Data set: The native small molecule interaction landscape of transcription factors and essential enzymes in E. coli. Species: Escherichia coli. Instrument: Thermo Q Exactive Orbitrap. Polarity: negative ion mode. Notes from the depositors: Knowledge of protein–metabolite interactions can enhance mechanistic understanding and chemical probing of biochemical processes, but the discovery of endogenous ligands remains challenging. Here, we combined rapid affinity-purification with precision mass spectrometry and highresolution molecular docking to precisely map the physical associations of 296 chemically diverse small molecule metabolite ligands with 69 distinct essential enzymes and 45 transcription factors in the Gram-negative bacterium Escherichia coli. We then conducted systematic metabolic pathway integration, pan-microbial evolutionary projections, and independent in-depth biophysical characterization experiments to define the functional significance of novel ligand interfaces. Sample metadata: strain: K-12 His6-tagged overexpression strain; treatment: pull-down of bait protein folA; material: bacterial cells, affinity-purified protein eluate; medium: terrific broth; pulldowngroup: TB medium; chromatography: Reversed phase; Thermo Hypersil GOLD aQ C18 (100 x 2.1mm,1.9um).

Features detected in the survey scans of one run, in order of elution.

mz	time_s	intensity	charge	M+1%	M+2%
237.113	10	1.1e4	-	-	-
194.977	11	1.6e4	-	-	-
132.922	11	1.5e4	-	-	-
270.904	11	1.4e4	-	-	-
336.815	11	1.1e4	-	-	-
232.846	11	1.0e4	-	-	-
160.068	13	1.4e4	-	-	-
144.991	14	1.2e4	-	-	-
120.080	15	1.1e4	-	-	-
166.983	15	1.0e4	-	-	-
297.170	15	9.7e3	-	-	-
275.880	18	1.2e4	-	-	-
368.871	19	1.5e4	-	-	-
134.972	19	1.3e4	-	-	-
208.903	19	1.3e4	-	-	-
138.889	19	1.2e4	-	-	-
194.832	20	1.5e4	-	-	-
352.857	20	1.3e4	-	-	-
177.902	20	1.1e4	-	-	-
146.992	20	9.7e3	-	-	-
308.875	20	9.5e3	-	-	-
147.044	23	1.1e4	-	-	-
373.818	23	1.1e4	-	-	-
161.023	23	9.5e3	-	-	-
311.295	23	8.7e3	-	-	-
236.173	24	1.0e4	-	-	-
129.036	25	1.3e4	-	-	-
267.160	25	1.1e4	-	-	-
180.066	27	1.2e4	-	-	-
196.082	27	1.1e4	-	-	-
257.175	27	9.9e3	-	-	-
296.822	28	9.8e3	-	-	-
193.050	29	1.0e4	-	-	-
216.853	31	1.1e5	-	-	-
135.065	31	1.1e4	-	-	-
170.118	31	9.6e3	-	-	-
179.107	32	1.2e4	-	-	-
368.871	32	1.0e4	-	-	-
239.165	33	1.1e4	-	-	-
146.992	34	1.5e4	-	-	-
197.909	34	1.2e4	-	-	-
202.952	34	9.6e3	-	-	-
197.987	36	1.1e4	-	-	-
119.049	36	9.2e3	-	-	-
1481.957	37	1.2e4	-	-	-
205.086	37	1.2e4	-	-	-
134.060	37	9.5e3	-	-	-
161.023	38	1.2e4	-	-	-
144.029	38	1.1e4	-	-	-
267.233	38	9.4e3	-	-	-
216.032	41	1.6e4	-	-	-
245.190	41	1.5e4	-	-	-
144.990	41	1.4e4	-	-	-
132.065	41	1.3e4	-	-	-
180.066	41	1.2e4	-	-	-
336.815	41	1.2e4	-	-	-
231.005	41	1.1e4	-	-	-
160.909	41	1.1e4	-	-	-
129.037	41	9.3e3	-	-	-
107.049	42	1.2e4	-	-	-
281.139	43	1.4e4	-	-	-
285.270	43	1.4e4	-	-	-
151.987	43	1.3e4	-	-	-
283.118	43	1.2e4	-	-	-
131.045	43	1.1e4	-	-	-
283.227	43	1.1e4	-	-	-
313.165	45	1.1e4	-	-	-
284.867	46	2.1e4	-	-	-
290.893	46	1.5e4	-	-	-
296.919	46	1.4e4	-	-	-
132.922	46	1.3e4	-	-	-
264.160	46	1.0e4	-	-	-
135.080	47	1.4e4	-	-	-
164.034	47	1.2e4	-	-	-
119.049	47	1.1e4	-	-	-
141.029	49	1.3e4	-	-	-
270.904	49	1.3e4	-	-	-
452.816	49	1.1e4	-	-	-
267.196	49	1.1e4	-	-	-
190.980	49	1.0e4	-	-	-
241.976	50	8.3e4	-	-	-
286.002	50	4.0e4	-	-	-
146.992	50	1.8e4	-	-	-
267.991	50	1.3e4	-	-	-
194.977	50	1.2e4	-	-	-
142.094	50	1.1e4	-	-	-
148.039	51	1.3e4	-	-	-
166.983	51	1.2e4	-	-	-
186.157	51	1.1e4	-	-	-
118.997	56	1.1e5	-	-	-
325.150	57	1.3e5	-	-	-
114.018	57	1.3e5	-	-	-
269.078	57	1.3e5	-	-	-
244.119	57	1.3e5	-	-	-
138.055	57	1.3e5	-	-	-
263.077	57	1.2e5	-	-	-
248.973	57	1.2e5	-	-	-
227.055	57	1.2e5	-	-	-
166.050	57	1.2e5	-	-	-
158.045	57	1.2e5	-	-	-
